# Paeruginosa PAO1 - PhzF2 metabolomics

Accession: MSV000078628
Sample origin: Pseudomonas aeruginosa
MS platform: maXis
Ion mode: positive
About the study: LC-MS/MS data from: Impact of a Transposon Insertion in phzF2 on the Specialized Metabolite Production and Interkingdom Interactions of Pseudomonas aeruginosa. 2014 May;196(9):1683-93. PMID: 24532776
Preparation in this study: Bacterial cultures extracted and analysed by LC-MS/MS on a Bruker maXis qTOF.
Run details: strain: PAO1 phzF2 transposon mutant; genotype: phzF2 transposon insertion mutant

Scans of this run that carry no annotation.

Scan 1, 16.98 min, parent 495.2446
Major [over 33%]: m/z 259.1160
Moderate [8 to 33%]: m/z 187.0733 / 205.0673 / 207.0664 / 221.1275 / 226.1166 / 260.1169 / 267.1510 / 386.1327
Minor [up to 8%]: m/z 120.0801 / 129.0576 / 130.1063 / 163.1030 / 173.1467 / 174.0826 / 184.1137 / 187.1060 / 190.0894 / 213.0871 / 229.1649 / 233.1377 / 409.1398

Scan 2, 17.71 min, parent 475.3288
Major [over 33%]: m/z 475.3274
Moderate [8 to 33%]: m/z 145.0611 / 212.1066 / 223.0593 / 225.0648 / 230.1582 / 263.1378 / 266.1568 / 299.0938 / 301.1237 / 308.0016 / 323.2231 / 326.2160 / 343.0877 / 445.2133
Minor [up to 8%]: m/z 151.0276 / 176.0858 / 184.1514 / 244.1052 / 248.1283 / 255.1119 / 257.0444

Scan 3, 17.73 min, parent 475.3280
Major [over 33%]: m/z 475.3312
Moderate [8 to 33%]: m/z 116.0743 / 120.0767 / 133.0938 / 181.1028 / 207.0751 / 212.1646 / 263.1443 / 265.0902 / 360.1876
Minor [up to 8%]: m/z 127.0542 / 186.0462 / 208.0697 / 226.0629 / 235.9653 / 242.0675 / 248.0219 / 251.1397 / 273.1678 / 282.0478 / 322.1369 / 402.1400

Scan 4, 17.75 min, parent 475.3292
Major [over 33%]: m/z 475.3271
Moderate [8 to 33%]: m/z 263.1392
Minor [up to 8%]: m/z 98.0617 / 128.1035 / 167.1574 / 187.1113 / 203.0523 / 217.1434 / 221.1275 / 225.0747 / 264.1216 / 265.1245 / 271.9950 / 278.9655 / 300.1578 / 313.0780 / 319.1407 / 328.1562 / 356.1815 / 360.2015 / 397.1761 / 442.8824

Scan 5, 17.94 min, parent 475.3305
Major [over 33%]: m/z 475.3263
Minor [up to 8%]: m/z 112.0880 / 118.0846 / 141.0822 / 151.0519 / 154.0867 / 161.0714 / 172.1087 / 187.1465 / 199.1868 / 207.0649 / 217.1338 / 223.0654 / 245.1237 / 255.1466 / 256.0053 / 279.1812 / 319.0941 / 322.1184 / 329.1945 / 342.0709 / 360.2137

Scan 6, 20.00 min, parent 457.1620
Major [over 33%]: m/z 457.1593
Moderate [8 to 33%]: m/z 213.1130 / 253.0853 / 365.1172 / 383.1169
Minor [up to 8%]: m/z 95.0551 / 99.9839 / 104.0628 / 113.0569 / 115.9713 / 158.9625 / 180.1052 / 211.0877 / 228.0801 / 264.1319 / 277.9561 / 290.2079 / 340.1384 / 366.1131 / 367.1149 / 421.2069 / 440.1398

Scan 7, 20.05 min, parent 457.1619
Major [over 33%]: m/z 457.1573
Moderate [8 to 33%]: m/z 141.0135 / 147.1093 / 158.0615 / 188.0754 / 199.0995 / 219.8979 / 253.1671 / 260.1373 / 303.0351 / 308.1055 / 329.1652 / 339.1331 / 365.1109 / 371.2004 / 383.1255 / 439.1639
Minor [up to 8%]: m/z 120.0795 / 203.9429 / 221.0973 / 248.0462 / 365.2108

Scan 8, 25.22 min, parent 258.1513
Major [over 33%]: m/z 183.0684 / 184.0734 / 198.0923
Moderate [8 to 33%]: m/z 105.0698 / 128.0674 / 130.0661 / 132.0427 / 145.0579 / 158.0560 / 159.0640 / 160.0688 / 170.0952 / 171.0711 / 174.0583 / 182.0811 / 185.0811 / 186.0471 / 196.0735 / 199.0967 / 212.1042 / 213.1188 / 258.1501

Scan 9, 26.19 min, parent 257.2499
Major [over 33%]: m/z 159.0674 / 172.0757
Moderate [8 to 33%]: m/z 144.0461 / 158.0603 / 162.0547 / 175.0590 / 186.0887 / 214.1243
Minor [up to 8%]: m/z 116.0546 / 130.0673 / 135.0906 / 142.0193 / 146.0663 / 147.1141 / 158.9020 / 160.0714 / 171.9232 / 173.0676 / 176.0711 / 200.1032 / 208.0258 / 242.1566

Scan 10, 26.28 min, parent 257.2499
Major [over 33%]: m/z 159.0678 / 186.0918
Moderate [8 to 33%]: m/z 130.0651 / 158.0595 / 162.0537 / 172.0735 / 173.0788 / 175.0625
Minor [up to 8%]: m/z 101.8903 / 106.0609 / 116.0525 / 135.8709 / 158.1004 / 161.0458 / 166.1629 / 168.0738 / 185.0807 / 188.0738 / 198.0893 / 200.1043 / 214.1200 / 242.1452

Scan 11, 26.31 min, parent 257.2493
Major [over 33%]: m/z 159.0677 / 186.0922
Moderate [8 to 33%]: m/z 144.0440 / 162.0537 / 172.0770 / 175.0612 / 214.1215
Minor [up to 8%]: m/z 105.0695 / 116.0456 / 158.0614 / 173.0833 / 176.0711 / 200.1050 / 242.1460

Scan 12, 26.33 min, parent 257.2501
Major [over 33%]: m/z 159.0680 / 172.0761 / 186.0908
Moderate [8 to 33%]: m/z 158.0604 / 162.0547 / 175.0625
Minor [up to 8%]: m/z 116.0510 / 120.0431 / 130.0662 / 144.0458 / 147.0709 / 173.0822 / 188.0702 / 214.1218

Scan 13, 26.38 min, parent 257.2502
Major [over 33%]: m/z 159.0672
Moderate [8 to 33%]: m/z 144.0433 / 158.0603 / 162.0559 / 172.0744 / 186.0919
Minor [up to 8%]: m/z 116.0508 / 120.0442 / 130.0618 / 145.0509 / 175.0615 / 184.0773 / 200.1024 / 214.1178

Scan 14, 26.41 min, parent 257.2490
Major [over 33%]: m/z 159.0675
Moderate [8 to 33%]: m/z 144.0470 / 162.0546 / 172.0751 / 186.0910 / 200.1101
Minor [up to 8%]: m/z 107.0818 / 116.0518 / 117.9528 / 118.1322 / 120.0471 / 130.0615 / 146.0569 / 158.0602 / 160.0730 / 170.0646 / 172.1139 / 173.0810 / 175.0570 / 187.1356 / 214.1286 / 228.1380

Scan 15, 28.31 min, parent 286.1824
Major [over 33%]: m/z 172.0729 / 184.0766 / 198.0907 / 199.0949
Moderate [8 to 33%]: m/z 130.0615 / 144.0449 / 146.0569 / 158.0573 / 159.0659 / 160.0726 / 162.0538 / 173.0809 / 175.0592 / 176.0697 / 183.0673 / 185.0813 / 186.0549 / 212.1051 / 240.1430 / 241.1376 / 268.1682 / 286.1825

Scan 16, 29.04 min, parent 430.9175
Major [over 33%]: m/z 158.9646 / 311.2899
Moderate [8 to 33%]: m/z 173.9931 / 176.9791 / 276.1645 / 293.2151 / 294.9209 / 294.9482 / 312.2982 / 345.9825 / 385.0306 / 416.2443
Minor [up to 8%]: m/z 131.0656 / 135.0724 / 208.9973 / 296.9298 / 303.1707 / 309.2701 / 313.3117 / 315.9462 / 375.3060 / 429.3383

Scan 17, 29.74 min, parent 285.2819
Major [over 33%]: m/z 159.0677 / 162.0553
Moderate [8 to 33%]: m/z 144.0451 / 172.0745 / 175.0669 / 186.0913
Minor [up to 8%]: m/z 116.0495 / 119.0898 / 130.0669 / 157.0868 / 158.0610 / 160.0772 / 161.0486 / 172.1531 / 173.0814 / 186.0317 / 188.0681 / 199.9174 / 214.1257 / 215.1299 / 216.1323 / 270.1873

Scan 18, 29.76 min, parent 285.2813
Major [over 33%]: m/z 159.0666
Moderate [8 to 33%]: m/z 120.0467 / 158.0610 / 162.0552 / 172.0760 / 186.0905 / 270.1848
Minor [up to 8%]: m/z 57.0371 / 116.0523 / 144.0393 / 160.0746 / 165.0908 / 173.0812 / 175.0645 / 185.0845 / 188.0715 / 200.1063 / 214.1179 / 242.1550

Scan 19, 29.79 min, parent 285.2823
Major [over 33%]: m/z 159.0675
Moderate [8 to 33%]: m/z 158.0585 / 162.0557 / 172.0753 / 175.0638 / 186.0911 / 242.1549
Minor [up to 8%]: m/z 120.0496 / 144.0410 / 160.0759 / 173.0833 / 184.0793 / 188.0628 / 200.1109 / 214.1183 / 270.1812

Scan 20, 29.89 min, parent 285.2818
Major [over 33%]: m/z 159.0682
Moderate [8 to 33%]: m/z 144.0431 / 158.0579 / 160.0739 / 162.0547 / 172.0742 / 186.0937 / 200.1070 / 214.1179 / 270.1813
Minor [up to 8%]: m/z 109.1004 / 116.0504 / 120.0469 / 121.1042 / 128.0492 / 130.0629 / 139.0033 / 143.0741 / 165.0418 / 173.0865 / 223.1136 / 242.1535

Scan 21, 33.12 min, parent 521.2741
Major [over 33%]: m/z 351.1401 / 379.1724
Moderate [8 to 33%]: m/z 149.0214 / 205.0776 / 233.1130 / 352.1443 / 380.1710
Minor [up to 8%]: m/z 126.9532 / 153.1252 / 162.9753 / 184.0731 / 185.0840 / 275.1209 / 292.1397 / 294.1528 / 341.2953 / 345.1949 / 350.9666 / 357.2147 / 365.1736 / 377.2474 / 393.2171

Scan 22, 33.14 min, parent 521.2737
Major [over 33%]: m/z 351.1381
Moderate [8 to 33%]: m/z 205.0800 / 352.1393 / 379.1732 / 380.1726
Minor [up to 8%]: m/z 104.9943 / 135.0007 / 149.0147 / 162.9808 / 204.8990 / 215.1041 / 230.9312 / 233.1040 / 257.0952 / 277.1042 / 305.1379 / 351.6973 / 353.1389 / 359.2177 / 369.1532 / 379.2281 / 381.1988

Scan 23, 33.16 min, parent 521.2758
Major [over 33%]: m/z 351.1392 / 379.1725
Moderate [8 to 33%]: m/z 149.0166 / 184.0705 / 215.0997 / 352.1452 / 353.1400
Minor [up to 8%]: m/z 145.0227 / 162.9784 / 187.0678 / 205.0829 / 206.0855 / 233.1073 / 265.2552 / 309.7603 / 341.3014 / 351.2910 / 357.2035 / 380.1725 / 419.2822 / 481.2819 / 519.3444

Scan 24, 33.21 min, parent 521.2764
Major [over 33%]: m/z 351.1400
Moderate [8 to 33%]: m/z 104.9989 / 160.8193 / 205.0835 / 232.1365 / 233.1044 / 237.0025 / 262.2217 / 339.2845 / 351.2130 / 352.1476 / 353.1329 / 379.1741 / 380.1682
Minor [up to 8%]: m/z 104.1015 / 184.0625 / 258.1014 / 275.1014 / 276.1385 / 318.2069 / 518.5200 / 521.2703

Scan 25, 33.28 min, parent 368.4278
Major [over 33%]: m/z 368.4237
Moderate [8 to 33%]: m/z 188.1091 / 288.9054 / 365.3038
Minor [up to 8%]: m/z 147.1173 / 159.9755 / 169.0485 / 266.9890 / 328.1534 / 353.1475

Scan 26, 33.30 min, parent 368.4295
Major [over 33%]: m/z 368.4277
Moderate [8 to 33%]: m/z 281.0667 / 284.3012
Minor [up to 8%]: m/z 107.0163 / 190.9493 / 259.8594 / 268.2582 / 285.3018 / 324.3406 / 354.0378

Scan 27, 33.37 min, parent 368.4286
Major [over 33%]: m/z 368.4265
Minor [up to 8%]: m/z 95.0845 / 109.0634 / 151.1159 / 164.9249 / 172.0910 / 185.8891 / 189.1583 / 203.1775 / 284.2950 / 323.1701 / 324.3084 / 366.1103 / 366.3806 / 366.7272

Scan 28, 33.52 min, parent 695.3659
Major [over 33%]: m/z 525.2270 / 695.3607
Moderate [8 to 33%]: m/z 153.0047 / 188.8380 / 251.0564 / 288.9298 / 355.2773 / 359.1653 / 362.9456 / 525.1230 / 526.2298 / 527.2330
Minor [up to 8%]: m/z 158.9602 / 226.9670 / 270.9593 / 289.8999 / 386.2265 / 463.2028 / 469.3330 / 511.3777 / 527.2770 / 559.3116

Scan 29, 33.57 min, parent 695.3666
Major [over 33%]: m/z 525.2313 / 526.2288 / 695.3596
Moderate [8 to 33%]: m/z 158.9574 / 251.0667 / 527.2398
Minor [up to 8%]: m/z 189.0127 / 212.9793 / 215.0924 / 222.1016 / 288.9348 / 326.1299 / 344.9248 / 379.1466 / 379.1815 / 394.2194 / 441.2588 / 520.9590 / 543.2199 / 544.2585 / 557.2659 / 690.4969

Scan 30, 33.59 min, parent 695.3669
Major [over 33%]: m/z 525.2313 / 695.3654
Moderate [8 to 33%]: m/z 288.9177 / 526.2272 / 527.2322
Minor [up to 8%]: m/z 131.9803 / 158.9649 / 215.1070 / 233.1123 / 251.0430 / 265.2677 / 287.0777 / 319.1152 / 379.1697 / 385.1043 / 385.2318 / 424.8891 / 489.2087 / 507.2998 / 524.8620 / 526.2941 / 544.2722
